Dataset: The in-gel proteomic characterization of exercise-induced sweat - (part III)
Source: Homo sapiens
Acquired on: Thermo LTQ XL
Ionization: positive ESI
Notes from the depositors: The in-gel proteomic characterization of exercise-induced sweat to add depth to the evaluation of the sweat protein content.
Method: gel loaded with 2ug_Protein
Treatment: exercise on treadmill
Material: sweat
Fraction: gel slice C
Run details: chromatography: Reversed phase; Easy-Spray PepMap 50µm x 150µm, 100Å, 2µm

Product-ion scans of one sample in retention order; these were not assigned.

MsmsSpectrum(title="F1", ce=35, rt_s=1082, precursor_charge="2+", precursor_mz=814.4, peaks=[(461.3,61),(541.3,54),(559.3,84),(654.9,62),(660.3,50),(661.5,46),(664.0,399),(712.4,208),(713.1,121),(721.6,999),(732.6,46),(741.4,44),(749.6,46),(750.6,167),(768.6,47),(769.4,93),(775.0,63),(778.9,52),(783.9,46),(791.7,59),(792.5,88),(795.6,62),(796.5,271),(797.2,121),(805.5,87),(968.5,91),(1038.5,46),(1069.6,295),(1070.6,76),(1167.5,81),(1180.5,77),(1198.6,197),(1199.7,68),(1296.5,100),(1353.6,45),(1481.6,75)])

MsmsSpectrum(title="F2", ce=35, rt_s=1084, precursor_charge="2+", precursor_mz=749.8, peaks=[(262.1,172),(270.1,66),(361.2,183),(422.2,114),(432.2,106),(519.3,43),(529.1,78),(536.2,444),(547.3,170),(647.4,54),(658.2,160),(665.3,364),(676.3,152),(699.4,50),(727.5,53),(731.7,150),(732.5,162),(736.4,402),(816.3,111),(823.4,696),(834.3,89),(934.4,79),(945.4,139),(952.5,406),(963.4,188),(1049.5,54),(1067.5,643),(1077.4,84),(1120.5,69),(1121.4,53),(1138.5,999),(1139.5,49),(1219.4,88),(1220.5,59),(1237.5,797),(1352.6,81)])

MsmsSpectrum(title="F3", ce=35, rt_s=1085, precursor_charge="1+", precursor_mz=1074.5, peaks=[(514.2,52),(589.4,136),(627.4,53),(643.4,53),(699.5,38),(700.4,90),(717.5,240),(718.5,259),(742.5,100),(828.5,235),(843.6,49),(846.6,577),(871.5,279),(928.5,56),(946.5,999),(1056.6,575),(1057.7,43)])

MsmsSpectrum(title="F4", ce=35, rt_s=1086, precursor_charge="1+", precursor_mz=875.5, peaks=[(485.3,261),(604.4,81),(615.5,45),(632.4,144),(650.5,37),(729.5,53),(747.5,999),(840.7,49),(856.8,46),(857.6,329),(858.6,280)])

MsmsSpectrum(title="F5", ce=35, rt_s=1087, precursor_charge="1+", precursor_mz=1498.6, peaks=[(519.3,48),(536.3,194),(647.4,56),(665.2,94),(736.3,152),(805.5,57),(806.5,100),(823.3,354),(834.5,39),(917.4,73),(927.4,49),(934.4,295),(935.4,109),(945.6,74),(952.4,617),(963.5,61),(1032.2,36),(1050.4,52),(1060.5,42),(1067.5,215),(1077.5,38),(1138.5,168),(1237.6,233),(1334.5,48),(1335.5,57),(1352.6,177),(1389.6,50),(1407.6,241),(1436.7,44),(1437.7,39),(1445.6,74),(1454.7,272),(1462.6,61),(1463.6,150),(1480.6,458),(1481.6,999)])

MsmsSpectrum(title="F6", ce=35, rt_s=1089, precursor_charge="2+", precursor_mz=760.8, peaks=[(262.1,117),(536.3,314),(569.3,999),(570.4,127),(630.4,225),(698.5,195),(706.9,173),(710.6,181),(715.5,391),(729.7,150),(730.5,125),(739.0,643),(742.4,273),(743.3,519),(744.3,187),(751.9,267),(752.5,264),(823.4,193),(845.4,201),(934.4,235),(952.4,610),(953.4,138),(974.5,159),(985.4,467),(1014.4,116),(1089.4,305),(1099.5,158),(1142.5,143),(1143.6,112),(1160.5,519),(1161.5,128),(1259.5,420),(1260.7,121),(1374.5,523),(1375.6,161),(1392.5,198)])

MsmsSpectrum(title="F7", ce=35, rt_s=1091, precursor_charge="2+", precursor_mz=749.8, peaks=[(262.0,204),(270.0,73),(361.0,181),(422.3,103),(432.2,118),(519.2,57),(529.2,65),(536.4,446),(547.2,164),(658.2,157),(665.3,393),(676.2,160),(699.4,65),(727.2,62),(731.6,195),(732.4,180),(736.3,364),(806.4,57),(816.3,91),(823.4,729),(834.4,90),(934.5,90),(945.4,115),(952.4,437),(963.4,203),(1049.4,54),(1067.5,683),(1077.4,78),(1120.5,76),(1138.5,999),(1139.4,69),(1219.5,74),(1220.6,60),(1237.6,779),(1238.6,55),(1352.4,116)])

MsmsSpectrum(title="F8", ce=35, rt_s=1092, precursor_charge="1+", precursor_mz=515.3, peaks=[(157.0,34),(158.0,80),(169.1,34),(175.1,487),(208.1,46),(214.1,77),(224.4,32),(225.2,122),(242.0,476),(257.1,682),(271.2,111),(274.2,178),(323.2,39),(324.2,54),(325.2,53),(341.1,235),(367.2,125),(368.2,115),(382.2,60),(385.2,163),(399.3,45),(402.3,60),(420.4,36),(455.1,30),(463.3,75),(469.4,34),(473.4,43),(480.3,508),(481.4,625),(496.4,39),(497.5,366),(498.4,999)])

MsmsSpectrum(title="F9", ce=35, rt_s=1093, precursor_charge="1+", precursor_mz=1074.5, peaks=[(514.4,49),(589.5,125),(627.6,44),(643.3,46),(645.5,31),(699.6,51),(700.5,85),(717.5,237),(718.4,269),(742.4,124),(828.5,232),(843.6,50),(846.5,570),(871.5,268),(928.4,61),(946.6,999),(1056.6,608),(1057.6,47)])

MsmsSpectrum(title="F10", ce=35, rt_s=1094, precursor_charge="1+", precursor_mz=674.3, peaks=[(459.3,87),(612.4,52),(613.4,45),(630.4,999),(656.4,229),(657.5,41)])

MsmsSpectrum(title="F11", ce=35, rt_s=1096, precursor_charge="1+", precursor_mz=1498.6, peaks=[(519.2,108),(536.3,213),(647.2,97),(665.2,121),(719.4,54),(736.4,171),(798.2,49),(805.4,49),(806.4,109),(816.3,54),(823.4,388),(917.6,75),(933.8,57),(934.5,324),(935.5,99),(945.5,89),(952.4,640),(963.3,80),(1049.5,57),(1050.4,68),(1067.5,194),(1121.2,60),(1138.6,214),(1219.4,57),(1237.5,292),(1334.5,84),(1335.4,75),(1352.4,196),(1389.7,85),(1407.8,210),(1445.6,54),(1454.5,324),(1462.6,96),(1463.6,173),(1480.7,636),(1481.6,999)])

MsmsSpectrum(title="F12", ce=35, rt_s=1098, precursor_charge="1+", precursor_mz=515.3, peaks=[(158.0,96),(169.0,33),(175.1,472),(208.0,48),(214.1,81),(225.1,138),(242.1,452),(257.1,705),(271.2,98),(274.2,171),(323.2,57),(324.3,53),(325.3,51),(341.1,225),(367.2,116),(368.2,109),(382.3,68),(385.1,178),(399.3,33),(402.2,58),(420.4,37),(463.4,66),(473.4,47),(480.3,470),(481.4,607),(496.2,34),(497.5,379),(498.4,999)])

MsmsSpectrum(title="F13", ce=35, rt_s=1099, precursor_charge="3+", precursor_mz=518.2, peaks=[(452.9,999),(500.4,32),(631.3,33),(649.2,282),(650.3,34)])

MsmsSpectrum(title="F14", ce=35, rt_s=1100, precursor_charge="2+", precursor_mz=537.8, peaks=[(204.1,154),(229.1,34),(315.1,358),(333.2,191),(359.3,69),(381.3,210),(414.9,220),(423.9,676),(476.4,37),(477.3,381),(478.4,91),(481.3,99),(481.9,31),(498.5,45),(514.3,115),(519.4,999),(520.4,231),(529.0,155),(604.4,47),(643.3,87),(700.4,32),(717.5,100),(718.5,50),(742.4,693),(743.5,149),(828.6,37),(846.5,67),(871.5,514),(872.6,130),(928.5,97),(946.6,84)])

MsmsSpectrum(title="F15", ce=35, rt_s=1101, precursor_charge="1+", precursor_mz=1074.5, peaks=[(514.4,54),(589.4,143),(643.4,53),(645.4,32),(699.5,48),(700.4,95),(717.5,217),(718.4,277),(742.6,122),(828.5,235),(843.5,40),(846.6,547),(871.5,257),(928.5,51),(946.5,999),(1056.6,624),(1057.7,41)])

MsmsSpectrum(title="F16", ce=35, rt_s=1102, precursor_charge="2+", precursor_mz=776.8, peaks=[(321.0,49),(375.0,36),(392.3,92),(446.3,38),(463.2,56),(517.2,43),(534.2,38),(541.3,54),(631.2,114),(649.2,268),(670.4,43),(703.0,170),(703.9,73),(715.7,55),(722.4,42),(730.4,33),(731.4,58),(745.1,43),(746.1,45),(754.3,85),(754.9,56),(758.2,127),(758.8,79),(759.5,74),(767.0,126),(768.2,67),(886.5,39),(904.4,999),(905.5,71),(1012.5,43),(1019.5,227),(1090.5,210),(1161.6,124),(1232.6,97),(1406.5,30)])

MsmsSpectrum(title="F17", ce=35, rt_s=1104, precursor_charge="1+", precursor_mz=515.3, peaks=[(158.1,104),(175.1,504),(208.0,57),(214.1,73),(224.5,34),(225.1,128),(242.1,469),(256.3,37),(257.2,655),(271.2,110),(274.2,194),(306.2,36),(323.3,36),(324.2,54),(325.2,60),(341.2,228),(367.2,115),(368.2,116),(382.2,79),(385.3,182),(399.3,44),(402.3,68),(420.3,35),(463.2,75),(469.5,34),(473.5,47),(480.3,505),(481.4,664),(496.4,37),(497.5,363),(498.4,999)])

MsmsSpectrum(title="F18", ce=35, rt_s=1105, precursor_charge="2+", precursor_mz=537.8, peaks=[(186.1,38),(204.1,166),(229.1,33),(315.2,361),(316.2,36),(333.2,209),(359.2,67),(381.3,228),(382.4,31),(414.9,218),(423.9,649),(476.7,35),(477.4,370),(478.4,95),(481.3,119),(498.5,38),(514.3,110),(519.3,999),(520.3,240),(528.8,120),(529.5,59),(604.4,51),(643.3,74),(717.5,97),(718.5,36),(742.4,723),(743.6,151),(828.5,39),(846.5,60),(871.5,525),(872.5,131),(928.4,103),(929.5,35),(946.6,70)])

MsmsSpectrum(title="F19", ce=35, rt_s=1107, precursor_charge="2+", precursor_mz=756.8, peaks=[(262.1,165),(361.3,174),(389.1,82),(432.2,91),(436.3,197),(529.1,79),(547.3,175),(550.3,486),(658.3,170),(661.3,67),(676.2,175),(679.0,123),(679.6,243),(727.4,67),(738.4,300),(739.3,631),(740.5,80),(747.8,52),(816.3,116),(834.3,85),(837.5,725),(945.3,105),(948.4,105),(963.4,216),(966.5,437),(1063.6,71),(1077.4,106),(1081.5,671),(1134.5,55),(1138.5,62),(1152.5,999),(1233.5,79),(1234.5,75),(1237.6,50),(1251.6,680),(1366.4,159)])

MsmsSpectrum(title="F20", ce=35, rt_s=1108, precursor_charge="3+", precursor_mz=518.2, peaks=[(452.9,999),(499.4,47),(500.4,64),(617.0,37),(631.3,31),(649.2,268),(650.3,59)])

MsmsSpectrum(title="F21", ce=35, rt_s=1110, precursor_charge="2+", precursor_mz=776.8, peaks=[(321.0,38),(392.1,122),(446.1,55),(463.2,63),(517.3,32),(541.5,43),(631.2,87),(649.3,267),(670.4,35),(694.1,60),(703.1,261),(704.0,65),(712.0,42),(712.9,36),(715.3,58),(722.5,63),(730.3,36),(731.3,80),(745.2,40),(746.2,38),(754.2,150),(754.9,79),(757.8,48),(758.6,219),(759.5,104),(767.1,209),(768.0,71),(886.4,42),(904.4,999),(905.5,46),(1012.5,46),(1019.5,232),(1090.5,168),(1161.5,95),(1232.6,88),(1406.5,37)])

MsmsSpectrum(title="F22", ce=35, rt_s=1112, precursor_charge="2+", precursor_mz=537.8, peaks=[(186.1,33),(204.1,144),(315.1,320),(316.2,35),(333.2,177),(359.3,48),(381.3,204),(382.3,32),(414.9,195),(423.7,520),(424.4,127),(477.3,423),(478.3,98),(481.5,113),(498.5,37),(514.4,105),(519.4,999),(520.4,269),(528.2,33),(529.1,142),(604.4,43),(643.4,71),(717.5,82),(742.5,647),(743.4,171),(828.6,35),(846.6,54),(871.5,478),(872.5,136),(928.6,90),(946.5,80)])

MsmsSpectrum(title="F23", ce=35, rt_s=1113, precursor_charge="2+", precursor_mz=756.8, peaks=[(262.0,179),(270.1,85),(361.0,138),(390.1,72),(432.2,95),(436.3,179),(533.3,72),(547.3,171),(550.3,463),(658.3,204),(676.3,184),(679.3,379),(692.4,72),(695.7,73),(711.8,82),(727.3,91),(738.2,258),(739.2,995),(740.3,90),(816.3,123),(819.3,78),(834.3,90),(837.5,810),(945.3,109),(948.6,90),(963.6,159),(966.4,451),(1063.4,101),(1077.4,85),(1081.4,670),(1134.6,85),(1138.5,103),(1152.4,999),(1233.6,98),(1251.6,809),(1366.6,72)])

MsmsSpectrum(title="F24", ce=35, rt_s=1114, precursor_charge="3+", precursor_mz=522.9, peaks=[(451.0,30),(452.9,744),(459.9,999),(649.2,255),(650.3,49),(663.3,200),(664.3,42)])

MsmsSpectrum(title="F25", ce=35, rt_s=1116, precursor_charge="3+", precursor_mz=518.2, peaks=[(452.8,999),(453.4,204),(460.0,55),(481.5,58),(483.3,32),(499.3,62),(500.3,93),(631.3,39),(649.2,308),(650.3,63)])

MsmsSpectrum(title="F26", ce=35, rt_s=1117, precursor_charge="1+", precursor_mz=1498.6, peaks=[(519.2,95),(536.3,198),(647.4,66),(665.3,127),(677.3,41),(719.2,72),(736.5,124),(806.3,93),(816.3,49),(823.4,326),(916.8,43),(934.3,423),(935.3,96),(945.3,97),(952.5,583),(963.3,117),(1050.5,40),(1067.6,212),(1077.5,55),(1121.4,50),(1138.5,249),(1219.8,55),(1237.5,214),(1334.6,44),(1335.5,43),(1352.4,169),(1389.6,85),(1406.4,50),(1407.6,222),(1437.6,57),(1454.7,297),(1462.5,55),(1463.5,165),(1479.6,44),(1480.6,563),(1481.6,999)])

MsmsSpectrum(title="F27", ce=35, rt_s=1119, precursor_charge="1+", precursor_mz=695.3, peaks=[(218.1,59),(250.1,89),(261.1,70),(272.0,50),(278.1,184),(329.2,127),(331.2,49),(332.2,59),(347.2,75),(349.2,258),(375.1,42),(418.2,141),(460.2,70),(461.2,95),(478.2,191),(486.2,60),(504.1,64),(514.3,48),(531.4,52),(532.3,70),(549.3,139),(567.4,62),(581.3,70),(660.3,97),(677.4,171),(678.4,999)])

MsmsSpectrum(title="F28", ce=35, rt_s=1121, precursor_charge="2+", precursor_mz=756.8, peaks=[(262.1,208),(270.1,74),(361.2,150),(432.3,81),(436.2,149),(488.5,72),(547.3,160),(549.8,88),(550.5,442),(658.3,148),(676.3,189),(679.4,424),(702.3,82),(711.4,303),(721.2,79),(727.1,97),(733.4,74),(738.7,440),(739.4,618),(740.2,123),(748.1,83),(816.4,95),(837.4,701),(945.4,107),(948.5,90),(963.4,166),(966.4,431),(1077.4,74),(1081.4,584),(1134.5,85),(1138.5,93),(1152.5,999),(1233.6,91),(1237.6,77),(1251.6,741),(1366.6,175)])

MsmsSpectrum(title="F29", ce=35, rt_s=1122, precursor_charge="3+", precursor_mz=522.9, peaks=[(451.0,50),(453.0,929),(459.9,999),(504.2,64),(505.3,74),(649.2,270),(650.2,54),(663.3,221),(664.3,58)])

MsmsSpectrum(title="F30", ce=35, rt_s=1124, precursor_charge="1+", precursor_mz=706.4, peaks=[(232.0,61),(239.2,53),(240.2,32),(257.1,55),(258.1,96),(272.0,31),(275.3,88),(301.1,203),(319.1,139),(386.1,33),(388.2,87),(412.2,37),(414.1,217),(415.2,32),(432.3,54),(449.3,38),(451.0,46),(457.3,30),(475.4,196),(476.3,35),(477.4,44),(542.3,82),(543.3,44),(560.3,153),(578.3,71),(615.4,60),(645.5,31),(670.4,70),(671.4,93),(687.7,159),(688.6,571),(689.5,999),(697.2,70)])

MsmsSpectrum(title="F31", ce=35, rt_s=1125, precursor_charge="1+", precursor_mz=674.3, peaks=[(428.2,31),(459.3,195),(460.3,34),(612.4,53),(613.4,40),(614.4,34),(630.4,999),(655.5,45),(656.4,293),(657.4,53),(665.6,36)])

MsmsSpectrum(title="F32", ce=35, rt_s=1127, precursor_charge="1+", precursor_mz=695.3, peaks=[(218.1,51),(250.1,81),(261.0,60),(272.3,33),(278.1,149),(329.2,111),(331.3,42),(332.2,39),(347.3,60),(349.2,219),(418.4,103),(460.1,57),(461.1,80),(478.2,175),(481.3,32),(486.1,50),(504.3,44),(514.3,53),(531.3,38),(532.2,65),(549.3,112),(567.4,61),(581.4,67),(660.3,83),(676.7,38),(678.3,999)])

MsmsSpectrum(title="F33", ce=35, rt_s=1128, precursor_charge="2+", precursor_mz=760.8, peaks=[(262.1,136),(536.3,288),(569.3,999),(630.5,230),(669.3,152),(697.6,212),(698.4,176),(699.4,229),(706.3,230),(707.0,153),(710.4,146),(714.5,149),(715.5,654),(729.8,153),(738.8,483),(739.4,146),(742.2,528),(742.8,445),(743.5,510),(744.4,202),(751.8,279),(752.4,349),(823.5,165),(934.5,195),(952.5,606),(953.4,195),(974.4,154),(985.5,445),(1089.4,370),(1160.5,480),(1241.8,128),(1259.5,462),(1260.6,136),(1374.6,477),(1375.6,246),(1392.4,168)])

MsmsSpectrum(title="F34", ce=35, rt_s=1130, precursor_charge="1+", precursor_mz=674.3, peaks=[(428.3,33),(459.3,239),(460.4,47),(559.4,45),(612.4,56),(613.4,50),(614.4,34),(629.7,54),(630.4,999),(655.6,59),(656.4,283),(657.3,74),(665.2,50)])

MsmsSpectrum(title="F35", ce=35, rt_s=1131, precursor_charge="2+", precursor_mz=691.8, peaks=[(270.2,118),(570.0,107),(576.5,76),(577.3,156),(583.9,109),(589.7,215),(595.2,81),(604.0,125),(612.6,88),(618.4,120),(627.3,146),(631.2,83),(633.4,80),(638.3,85),(639.3,100),(641.4,94),(642.3,114),(647.4,148),(655.6,123),(656.3,253),(659.6,154),(660.5,173),(665.1,229),(669.1,255),(673.1,394),(673.8,999),(674.4,801),(677.7,239),(682.1,226),(682.8,407),(966.4,161),(1079.5,97),(1095.5,171),(1113.6,257),(1121.2,99),(1236.4,127)])

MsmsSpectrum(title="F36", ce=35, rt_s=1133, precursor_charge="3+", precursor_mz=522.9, peaks=[(409.3,51),(443.6,34),(450.7,32),(452.7,710),(453.4,316),(459.9,999),(504.2,91),(505.2,129),(506.2,53),(513.1,67),(513.8,38),(573.3,37),(649.2,257),(650.4,43),(663.2,237),(664.3,60)])

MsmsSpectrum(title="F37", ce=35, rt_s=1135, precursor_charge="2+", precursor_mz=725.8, peaks=[(334.1,84),(350.1,64),(378.2,122),(433.0,52),(497.2,79),(520.3,93),(529.2,196),(538.3,495),(539.3,73),(562.0,111),(601.8,91),(610.8,999),(653.3,522),(675.8,34),(683.3,46),(684.9,210),(685.9,35),(691.3,112),(693.8,74),(698.8,110),(706.5,44),(707.8,619),(709.3,242),(716.1,54),(780.2,154),(871.4,692),(877.5,38),(895.4,64),(913.4,67),(1000.4,129),(1055.4,73),(1057.4,374),(1195.2,59),(1220.5,65),(1286.2,97),(1304.4,87)])

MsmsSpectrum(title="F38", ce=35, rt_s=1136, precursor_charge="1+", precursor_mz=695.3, peaks=[(218.2,49),(250.1,85),(261.1,72),(272.1,42),(278.0,211),(329.2,132),(331.2,60),(332.2,66),(347.2,86),(349.2,271),(375.2,41),(403.1,30),(418.3,149),(450.2,30),(460.1,70),(461.1,104),(478.2,208),(481.4,37),(486.2,81),(504.3,60),(514.2,53),(521.3,30),(531.3,51),(532.3,90),(549.2,152),(567.3,78),(581.4,80),(659.8,35),(660.5,85),(676.4,36),(677.6,227),(678.4,999),(685.5,87)])

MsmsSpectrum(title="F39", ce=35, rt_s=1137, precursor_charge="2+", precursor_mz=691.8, peaks=[(270.1,124),(575.0,74),(576.2,95),(577.4,118),(580.9,83),(583.6,89),(589.3,72),(596.7,69),(598.1,77),(618.2,144),(627.2,173),(631.4,115),(632.5,81),(642.4,79),(646.5,82),(647.6,202),(656.3,239),(659.6,167),(660.7,73),(661.4,134),(664.8,140),(665.5,74),(668.5,119),(669.4,101),(673.3,689),(674.3,999),(675.3,79),(677.9,275),(681.8,189),(682.6,533),(852.4,68),(966.5,107),(1079.5,89),(1095.5,135),(1113.5,201),(1236.6,87)])

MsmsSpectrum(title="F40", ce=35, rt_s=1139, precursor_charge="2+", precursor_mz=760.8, peaks=[(536.3,163),(569.2,556),(630.5,157),(687.4,135),(695.7,101),(698.3,177),(699.3,102),(706.6,143),(714.5,103),(715.5,393),(719.3,118),(720.6,186),(728.2,206),(729.2,224),(730.0,156),(733.1,113),(737.9,138),(738.8,233),(739.5,128),(741.8,524),(742.5,999),(743.5,310),(744.4,108),(751.0,478),(752.2,364),(823.5,102),(845.4,112),(934.4,142),(952.4,320),(974.5,115),(985.5,307),(1089.5,144),(1160.4,306),(1161.5,127),(1259.7,202),(1374.5,349)])
